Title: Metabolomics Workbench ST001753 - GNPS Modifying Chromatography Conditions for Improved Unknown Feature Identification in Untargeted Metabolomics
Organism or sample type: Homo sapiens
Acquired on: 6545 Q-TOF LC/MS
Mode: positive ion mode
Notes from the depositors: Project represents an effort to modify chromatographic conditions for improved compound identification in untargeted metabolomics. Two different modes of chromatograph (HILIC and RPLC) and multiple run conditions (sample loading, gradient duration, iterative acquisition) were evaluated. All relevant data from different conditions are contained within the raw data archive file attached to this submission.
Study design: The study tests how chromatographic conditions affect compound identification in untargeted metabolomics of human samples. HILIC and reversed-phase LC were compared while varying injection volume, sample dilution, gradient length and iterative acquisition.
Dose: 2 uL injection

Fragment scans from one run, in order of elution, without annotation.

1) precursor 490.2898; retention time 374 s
45.0440, 23
59.0611, 72
60.0575, 27
104.1056, 100
159.0840, 6
165.1590, 23
177.1124, 8
184.0709, 18
248.1340, 7
249.2049, 9
258.0402, 7
266.9426, 11
314.1853, 16
359.1226, 10
413.0294, 5
431.2281, 24
472.2537, 18

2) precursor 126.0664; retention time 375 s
43.0301, 19
58.0289, 65
84.0426, 20
94.0381, 30
95.0214, 66
109.0380, 40
109.1435, 21
126.0643, 100

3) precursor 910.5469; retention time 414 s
91.0544, 4
183.1163, 2
184.0724, 1
283.0173, 10
284.0190, 2
293.2224, 3
340.2981, 1
367.2631, 2
628.5416, 1
632.5478, 1
634.8765, 1
649.5163, 1
650.5137, 11
651.5372, 10
652.2833, 1
668.5323, 1
747.4655, 1
910.5492, 100

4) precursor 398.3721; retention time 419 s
45.0448, 100
46.0667, 13
59.0598, 8
84.9105, 6
95.0844, 11
109.0994, 21
142.1220, 5
296.2814, 11
300.1359, 4
319.1462, 7

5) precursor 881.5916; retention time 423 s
45.0449, 14
284.0133, 4
603.5333, 17
604.5372, 100
605.5409, 34

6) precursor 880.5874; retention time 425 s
45.0461, 70
267.2126, 18
521.3541, 6
566.4418, 10
575.5026, 9
576.4997, 10
577.5161, 10
603.5267, 100
603.7558, 6
604.5317, 23
618.5410, 7
628.5396, 13
638.4825, 36
880.5764, 33

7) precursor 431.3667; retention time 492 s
45.0457, 100
46.0431, 35
46.0663, 16
59.0587, 17
119.0849, 39
135.0800, 26
185.1506, 9
225.0483, 15
293.1283, 7
336.3216, 7
399.1420, 7

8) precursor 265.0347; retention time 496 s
88.0327, 69
100.0872, 67
121.0789, 75
123.0429, 100
124.0826, 51
148.0891, 37
150.0916, 17
165.1112, 61
171.1154, 38
207.1184, 17
207.1977, 12

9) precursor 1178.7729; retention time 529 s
226.9527, 26
363.9311, 9
430.9164, 31
498.9002, 17
634.8610, 13
665.8844, 6
702.8640, 27
770.8489, 85
838.8421, 56
906.8233, 100
907.8257, 8
974.8024, 57
975.8310, 5
1008.7938, 9
1009.2968, 7
1042.8029, 61
1043.8031, 24
1076.1284, 5
1076.7859, 32
1077.2875, 21
1110.7913, 26
1144.7863, 17

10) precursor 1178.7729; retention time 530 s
158.9657, 7
226.9501, 13
362.9239, 5
430.9110, 16
566.8889, 12
634.8818, 17
702.8644, 36
770.8447, 47
838.8308, 36
839.8300, 5
906.8177, 100
907.3354, 5
907.8345, 6
974.8055, 32
975.2740, 4
975.3202, 4
975.8258, 7
1008.7737, 9
1009.3019, 7
1042.7963, 50
1043.8019, 11
1076.7786, 15
1110.7837, 28
1144.7679, 6
1162.9177, 6

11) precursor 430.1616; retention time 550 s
43.0181, 5
45.0451, 29
90.9761, 6
158.9583, 7
185.1357, 2
226.9518, 11
243.0155, 4
283.1171, 1
287.2418, 2
300.1833, 3
365.8366, 2
412.1473, 10
430.1617, 100

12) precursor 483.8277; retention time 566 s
81.0695, 45
90.0599, 17
122.0336, 20
133.0844, 68
133.1097, 6
135.1060, 46
178.0204, 10
181.0872, 100
184.0918, 59
185.0992, 13
197.1126, 7
210.1841, 22
226.0451, 16
240.2307, 10
347.1030, 86
347.1689, 5
367.8539, 15
368.7990, 41
369.7920, 34
434.2256, 38
438.0134, 64
442.7765, 64
443.8046, 33

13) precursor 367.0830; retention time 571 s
132.0816, 62
132.1338, 5
154.0479, 14
185.1617, 9
188.0729, 18
193.0805, 13
198.0562, 37
207.0915, 10
229.0957, 100
251.1279, 17
259.1024, 6
287.2761, 21
307.2314, 12
331.1356, 36
332.1141, 28
349.1359, 34

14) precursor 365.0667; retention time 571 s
59.0587, 100
97.1018, 70
153.0490, 45
211.0568, 37
251.0926, 24
307.2254, 33

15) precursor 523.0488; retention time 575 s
89.0595, 68
90.9766, 88
91.0071, 7
197.1086, 27
205.0768, 9
243.9381, 100
243.9935, 5
249.0487, 5
317.9784, 32
386.9785, 20
398.9741, 19
419.1653, 33
441.7950, 83
442.4772, 12
455.8179, 34
507.0357, 11

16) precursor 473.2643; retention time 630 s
59.0605, 100
194.0120, 15
256.1823, 4
271.0890, 6
315.0001, 5
325.1610, 18
410.9757, 6
444.1607, 5

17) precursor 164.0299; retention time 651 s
43.0176, 72
58.0636, 20
62.9816, 100
63.0104, 5
95.0560, 89
96.0643, 30
107.0614, 40
107.0849, 4
122.0998, 28

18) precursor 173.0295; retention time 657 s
72.0799, 100
91.8984, 56
129.0692, 97
129.1017, 8
173.0296, 63

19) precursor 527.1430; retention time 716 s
45.0458, 9
59.0588, 6
89.0596, 8
133.0821, 5
177.1116, 12
191.0396, 88
359.0890, 100
359.8150, 4
360.0935, 6
361.0168, 4
381.0703, 11
444.7865, 5
453.2073, 5
527.1385, 38

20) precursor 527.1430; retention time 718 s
133.0854, 19
134.0866, 7
170.0921, 6
191.0409, 68
192.0417, 7
272.1100, 6
327.1991, 11
328.2029, 5
344.0357, 8
359.0539, 6
359.0894, 100
360.0915, 15
363.9899, 4
381.0756, 10
527.1426, 36

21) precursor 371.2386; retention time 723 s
45.0326, 35
45.0443, 27
59.0478, 5
89.0564, 15
95.0476, 3
128.0786, 7
133.0833, 3
173.0308, 2
222.1104, 5
282.2812, 2
297.9429, 5
315.1388, 4
331.1792, 3
335.2251, 4
336.2182, 7
354.2436, 7
371.2422, 100

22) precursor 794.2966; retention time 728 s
104.1072, 20
280.0908, 26
361.2086, 4
537.1943, 82
538.1993, 7
794.2971, 100

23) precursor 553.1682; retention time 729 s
104.1074, 12
236.9921, 12
296.0660, 100

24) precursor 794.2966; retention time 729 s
104.1061, 7
221.0171, 6
280.0908, 34
298.0616, 5
361.2114, 9
537.1934, 97
794.2993, 100

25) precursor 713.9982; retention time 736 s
325.0066, 5
369.0005, 9
441.3152, 2
566.9970, 7
582.0214, 5
583.0430, 4
595.0101, 6
607.9963, 10
608.8295, 3
611.0001, 12
626.0225, 2
651.9899, 4
669.0057, 2
670.0139, 56
670.1322, 2
670.8250, 2
713.9965, 100

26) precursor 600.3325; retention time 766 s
45.0435, 12
91.0513, 14
144.8293, 10
147.1148, 3
177.1084, 4
227.0968, 8
255.0272, 7
267.9517, 22
283.1750, 7
300.6714, 2
341.9864, 7
346.0052, 2
372.2299, 4
383.9624, 7
384.0897, 3
409.2420, 4
415.2516, 8
447.1856, 3
454.8883, 4
556.3946, 26
583.3091, 9
583.4420, 6
600.3331, 100

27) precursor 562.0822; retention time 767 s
59.0607, 5
112.0997, 11
119.0832, 6
156.9778, 20
173.0881, 19
186.0412, 10
215.0422, 7
217.0822, 53
246.1174, 9
258.0287, 16
302.0200, 74
303.0187, 16
346.0079, 100
347.0206, 43
456.0744, 5
537.2794, 9
553.7832, 11

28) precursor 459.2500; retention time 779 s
45.0452, 100
59.0604, 8
119.0833, 30
183.0574, 16
370.8547, 5
415.2084, 7

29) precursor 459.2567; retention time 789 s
44.9819, 7
45.0450, 100
100.1138, 4
119.0859, 6
127.0864, 5
135.0761, 7
147.0638, 15
227.1124, 6
244.1384, 6
253.1051, 10
343.2267, 13
361.0216, 26
363.3058, 4
367.7826, 9
441.7963, 6

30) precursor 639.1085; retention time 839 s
109.0975, 7
161.0565, 5
195.0194, 9
285.0162, 6
293.0985, 100
294.1000, 19
304.0302, 7
347.0197, 93
348.0292, 16
369.2336, 8

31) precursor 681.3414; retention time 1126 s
43.0175, 32
45.0454, 100
153.0875, 20
339.0312, 17
351.0560, 18
617.6786, 6
621.8745, 17
635.5236, 6
644.2853, 6
646.5458, 22
646.5994, 4

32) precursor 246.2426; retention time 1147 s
42.0338, 50
57.0705, 48
67.0292, 43
70.0639, 12
88.0760, 81
98.1028, 39
106.0868, 29
176.8577, 11
204.0915, 7
218.1206, 9
228.2305, 51
246.2393, 100

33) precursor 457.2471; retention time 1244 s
43.0172, 21
45.0438, 100
108.0434, 77
123.0422, 22
159.1135, 19
185.1759, 14
192.0753, 55
210.0755, 52
227.1223, 5
249.1114, 15
282.0365, 21
295.1502, 40
315.1815, 31
327.0843, 5
349.1879, 31
413.3827, 21
440.1714, 36
441.1905, 12

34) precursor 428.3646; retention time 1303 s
45.0450, 100
70.0719, 15
93.0684, 33
98.9171, 6
103.0748, 21
137.1304, 24
147.1152, 9
149.1340, 11
207.1306, 16
253.1535, 10
297.1257, 12
308.0670, 6
336.3249, 13
411.0471, 8
